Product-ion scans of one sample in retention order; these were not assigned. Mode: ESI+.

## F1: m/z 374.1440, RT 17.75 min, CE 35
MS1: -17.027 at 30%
177.1880 (41)
180.1701 (6)
195.1518 (100)
212.1520 (16)
316.9795 (4)
356.1638 (9)
356.8249 (9)

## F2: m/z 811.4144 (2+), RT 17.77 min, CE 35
666.5665 (10)
680.2035 (50)
680.9651 (12)
722.8917 (18)
736.6848 (100)
737.4935 (30)
788.2003 (15)
793.8447 (11)
1065.4443 (8)
1066.4982 (5)
1164.6125 (15)
1165.6346 (16)
1166.5822 (5)
1222.6011 (10)

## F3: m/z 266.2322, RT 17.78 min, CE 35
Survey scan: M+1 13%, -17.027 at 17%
166.0837 (11)
167.0878 (17)
174.1067 (11)
201.9922 (51)
221.0915 (4)
222.7751 (6)
237.9758 (100)
248.1536 (5)
250.0023 (7)
251.0274 (24)

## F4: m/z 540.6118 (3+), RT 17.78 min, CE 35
305.0030 (33)
316.1951 (36)
336.0627 (32)
345.4501 (35)
347.2740 (100)
428.0090 (67)
454.4660 (40)
463.3093 (36)
512.7416 (62)
522.3967 (49)
623.0348 (82)
736.6149 (71)
808.3238 (42)
1065.7114 (31)

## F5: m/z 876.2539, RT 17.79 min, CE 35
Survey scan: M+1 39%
351.0071 (13)
369.1529 (51)
489.9896 (10)
530.9210 (81)
651.9816 (100)
730.6718 (18)
744.8293 (22)
745.7827 (9)
758.5280 (12)
777.7502 (10)
789.6516 (13)
801.2859 (36)
802.6138 (16)
818.9087 (8)

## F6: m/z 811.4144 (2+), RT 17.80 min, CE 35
666.0584 (12)
680.0614 (51)
680.9136 (11)
723.1718 (9)
736.6306 (100)
737.4571 (22)
788.1492 (20)
789.0308 (6)
793.1913 (7)
1065.4955 (7)
1164.5092 (14)
1165.5529 (11)
1221.6665 (7)
1222.6038 (5)

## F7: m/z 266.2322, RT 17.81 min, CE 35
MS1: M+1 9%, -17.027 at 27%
120.1450 (6)
121.1210 (10)
166.1284 (9)
174.1606 (5)
202.1131 (62)
207.0508 (4)
220.1987 (7)
237.9951 (100)
248.2672 (10)
249.1847 (5)
250.0427 (5)
251.0669 (20)

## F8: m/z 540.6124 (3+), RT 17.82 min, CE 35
155.3145 (18)
212.3923 (19)
292.3030 (19)
327.2672 (19)
347.1053 (89)
394.5944 (32)
500.1979 (24)
509.9222 (26)
522.2609 (29)
523.2668 (46)
540.6073 (14)
675.8287 (15)
735.7116 (32)
736.6055 (100)

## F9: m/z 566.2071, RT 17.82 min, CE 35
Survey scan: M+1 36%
175.0896 (7)
207.0938 (53)
225.1310 (100)
362.3077 (4)
447.2817 (5)
506.0479 (5)
507.0311 (8)
516.8908 (4)
526.8222 (5)
538.2625 (4)
547.9298 (4)
557.4715 (4)

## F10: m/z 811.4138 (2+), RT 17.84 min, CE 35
666.1234 (19)
680.0844 (75)
680.8875 (12)
722.6710 (17)
736.3477 (80)
736.9926 (100)
788.1824 (29)
793.5937 (13)
801.6130 (7)
1065.5560 (8)
1066.5074 (8)
1164.5742 (22)
1165.5944 (15)
1221.5587 (10)

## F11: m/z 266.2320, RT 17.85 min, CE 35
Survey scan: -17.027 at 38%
120.1246 (6)
165.9451 (11)
167.0267 (6)
173.9345 (7)
202.0233 (45)
203.0017 (4)
237.9968 (100)
238.8130 (4)
248.2604 (6)
250.8743 (37)

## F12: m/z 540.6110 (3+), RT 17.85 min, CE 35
305.3190 (35)
347.1426 (63)
360.1899 (21)
360.8002 (17)
393.6520 (24)
466.5538 (42)
489.5746 (34)
491.5436 (37)
512.2297 (18)
513.3171 (21)
522.2823 (35)
525.8780 (30)
526.5803 (18)
736.3301 (100)

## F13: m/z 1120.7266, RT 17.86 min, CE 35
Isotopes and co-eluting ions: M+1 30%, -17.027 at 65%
498.4938 (19)
663.9385 (20)
746.9841 (14)
857.4830 (10)
878.0646 (52)
879.3091 (13)
889.9722 (29)
964.6121 (18)
969.4603 (19)
990.0742 (100)
994.7603 (18)
1010.5679 (22)
1052.8926 (15)
1093.7336 (59)

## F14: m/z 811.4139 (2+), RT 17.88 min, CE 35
666.1756 (14)
680.1757 (56)
681.0511 (9)
722.6342 (13)
736.2633 (40)
737.1036 (100)
788.1622 (23)
788.8736 (7)
793.6331 (11)
1065.5282 (7)
1164.5416 (14)
1165.5894 (15)
1221.5933 (6)
1222.5956 (8)

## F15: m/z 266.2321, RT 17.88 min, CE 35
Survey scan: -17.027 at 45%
166.1226 (11)
166.9927 (5)
174.0803 (10)
195.1268 (5)
202.0186 (52)
222.9815 (8)
238.0106 (100)
248.1275 (5)
249.1642 (8)
250.1335 (6)
251.0150 (21)

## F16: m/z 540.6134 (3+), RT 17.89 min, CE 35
305.0231 (25)
316.3227 (11)
333.7106 (11)
347.1252 (20)
357.0266 (14)
377.8810 (16)
395.7874 (41)
462.3849 (11)
467.8227 (16)
478.7706 (15)
480.7849 (30)
736.4233 (100)
811.8150 (11)
1164.9127 (10)

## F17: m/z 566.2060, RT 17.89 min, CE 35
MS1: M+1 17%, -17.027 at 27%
175.1498 (7)
207.2176 (26)
225.0813 (100)
309.3301 (7)
311.3396 (9)
449.8973 (9)
507.3420 (47)
508.2712 (8)
509.3073 (8)
530.8657 (6)
538.2996 (13)
545.5569 (9)
547.7335 (16)
548.3342 (11)

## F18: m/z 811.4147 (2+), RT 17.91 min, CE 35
666.1373 (12)
679.8881 (22)
680.5233 (37)
722.7304 (11)
736.2835 (22)
737.0824 (100)
788.2845 (15)
788.9835 (8)
793.6020 (10)
1066.5156 (6)
1164.5553 (10)
1165.5853 (13)
1166.5425 (5)
1222.5125 (6)

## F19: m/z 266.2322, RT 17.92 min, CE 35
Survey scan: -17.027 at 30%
166.0476 (5)
167.1680 (8)
201.9709 (73)
202.8605 (4)
206.8179 (4)
238.0451 (100)
249.2306 (11)
250.2892 (7)
251.0777 (19)

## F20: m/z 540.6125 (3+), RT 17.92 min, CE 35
229.2928 (39)
305.1322 (48)
329.0842 (28)
413.9631 (33)
425.3471 (25)
472.9913 (45)
491.1974 (42)
497.4893 (37)
509.5699 (29)
522.2767 (71)
523.3054 (98)
531.8866 (43)
584.2812 (28)
736.4976 (100)

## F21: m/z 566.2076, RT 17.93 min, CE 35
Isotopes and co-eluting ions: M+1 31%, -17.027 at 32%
175.1284 (31)
207.2111 (100)
225.0084 (98)
334.2765 (23)
353.3550 (35)
395.9553 (22)
399.0563 (42)
411.2094 (32)
519.8879 (25)
531.1826 (23)
538.4874 (92)
548.2924 (64)
549.4028 (28)
556.6759 (49)

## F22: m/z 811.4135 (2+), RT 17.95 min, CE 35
666.1287 (23)
679.8250 (34)
680.4935 (56)
722.7064 (21)
736.2966 (82)
736.8979 (100)
737.5320 (26)
788.6542 (32)
793.2686 (15)
801.7233 (9)
1066.4989 (10)
1164.5167 (20)
1165.5762 (21)
1221.5494 (9)

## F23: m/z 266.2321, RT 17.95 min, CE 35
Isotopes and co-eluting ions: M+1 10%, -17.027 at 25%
165.9771 (12)
166.9619 (8)
173.8878 (9)
202.0009 (64)
202.8503 (5)
207.2521 (4)
222.2664 (7)
223.1734 (8)
230.0498 (5)
238.0077 (100)
248.1588 (5)
249.0517 (9)
250.1763 (18)
251.0340 (26)

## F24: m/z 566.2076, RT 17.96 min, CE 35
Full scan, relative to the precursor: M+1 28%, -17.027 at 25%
221.2119 (11)
333.1324 (13)
334.1722 (10)
340.2112 (20)
369.3428 (27)
433.1609 (28)
434.0883 (30)
447.3803 (14)
479.4954 (37)
489.4684 (23)
531.1927 (17)
538.7747 (22)
548.3565 (100)
549.3540 (15)

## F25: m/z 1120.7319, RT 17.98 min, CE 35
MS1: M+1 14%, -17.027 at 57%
648.2072 (28)
678.1207 (42)
757.6993 (34)
777.6997 (53)
778.3902 (29)
781.3184 (36)
870.1068 (22)
877.6711 (31)
879.1909 (39)
990.1758 (89)
1007.6190 (47)
1010.5400 (100)
1093.1321 (24)
1093.8293 (23)

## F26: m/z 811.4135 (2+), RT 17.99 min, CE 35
666.2084 (12)
680.1209 (47)
680.9901 (12)
722.7138 (15)
727.7374 (6)
736.6675 (100)
737.5124 (18)
788.1641 (18)
788.9796 (7)
1065.4362 (6)
1066.4043 (5)
1164.6012 (15)
1165.5994 (12)
1221.6245 (5)

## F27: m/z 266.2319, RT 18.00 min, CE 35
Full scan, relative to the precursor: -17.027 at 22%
166.1238 (8)
166.9977 (15)
202.1220 (59)
224.9239 (7)
238.0035 (100)
249.1915 (8)
250.8918 (51)

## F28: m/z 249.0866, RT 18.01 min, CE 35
115.0723 (12)
117.0655 (7)
134.1784 (10)
162.0681 (75)
173.0518 (37)
175.0596 (31)
185.0918 (30)
186.1775 (10)
203.1050 (56)
204.0627 (9)
213.1147 (26)
214.2111 (5)
221.1166 (69)
231.0797 (100)

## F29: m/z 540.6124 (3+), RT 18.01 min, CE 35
329.0713 (9)
347.4099 (6)
377.1506 (9)
394.0187 (14)
436.5941 (16)
443.0681 (7)
453.5170 (13)
474.5974 (10)
491.4211 (29)
509.9138 (9)
522.4180 (7)
523.0884 (27)
525.6531 (17)
736.5160 (100)

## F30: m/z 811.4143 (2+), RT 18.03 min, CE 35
666.1711 (13)
679.7894 (16)
680.4548 (40)
722.7798 (13)
736.6895 (100)
737.5195 (26)
788.4333 (22)
794.1273 (7)
802.0020 (6)
1066.5125 (6)
1164.5789 (10)
1165.5842 (16)
1166.6079 (6)
1222.5652 (7)

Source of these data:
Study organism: Brassica oleracea var. capitata
MS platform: LTQ-FT (Thermo Fisher Scientific)
Run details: organism: Brassica oleracea var. capitata; tissue: leaf; cultivar: Teruyoshi
Project: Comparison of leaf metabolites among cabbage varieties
